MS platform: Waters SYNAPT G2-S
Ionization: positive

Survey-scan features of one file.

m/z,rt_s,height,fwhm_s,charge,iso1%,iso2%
295.856,840,2.4e2,31,-,-,-
168.928,840,2.4e2,47,-,-,-
404.777,840,2.1e2,36,-,-,-
127.972,840,2.1e2,28,-,-,-
226.909,840,2.1e2,47,-,-,-
202.893,840,1.9e2,36,-,-,-
183.958,840,1.8e2,32,-,-,-
446.801,840,1.5e2,24,-,-,-
177.902,845,6.4e2,62,-,-,-
348.889,845,4.6e2,24,-,-,-
210.408,845,4.1e2,28,-,-,-
258.888,845,4.1e2,23,-,-,-
408.855,845,3.8e2,36,-,-,-
270.889,845,3.5e2,35,-,-,-
249.397,845,3.0e2,36,-,-,-
293.856,845,2.8e2,63,-,-,-
112.979,845,2.5e2,47,-,-,-
399.799,845,2.0e2,28,-,-,-
275.874,845,1.9e2,39,-,-,-
246.862,848,3.5e2,51,-,-,-
227.951,848,2.3e2,20,-,-,-
129.982,848,2.2e2,55,-,-,-
205.912,848,1.9e2,28,-,-,-
309.845,848,1.5e2,23,-,-,-
174.938,852,4.9e2,36,-,-,-
248.907,852,3.4e2,32,-,-,-
211.926,852,2.8e2,32,-,-,-
282.224,852,2.2e2,39,-,-,-
136.922,852,2.1e2,20,-,-,-
280.864,852,2.1e2,16,-,-,-
289.914,852,2.1e2,52,-,-,-
453.785,856,3.4e2,31,-,-,-
101.987,856,1.4e2,28,-,-,-
285.882,860,5.0e2,20,-,-,-
308.859,860,3.0e2,44,-,-,-
394.855,860,2.7e2,28,-,-,-
387.830,860,2.2e2,28,-,-,-
251.895,860,2.1e2,36,-,-,-
193.931,864,6.7e2,55,-,-,-
318.852,864,2.6e2,34,-,-,-
284.850,864,2.3e2,36,-,-,-
368.835,868,2.6e2,36,-,-,-
261.897,868,2.4e2,34,-,-,-
294.893,873,1.5e2,36,-,-,-
174.878,876,2.2e2,52,-,-,-
408.849,876,1.6e2,28,-,-,-
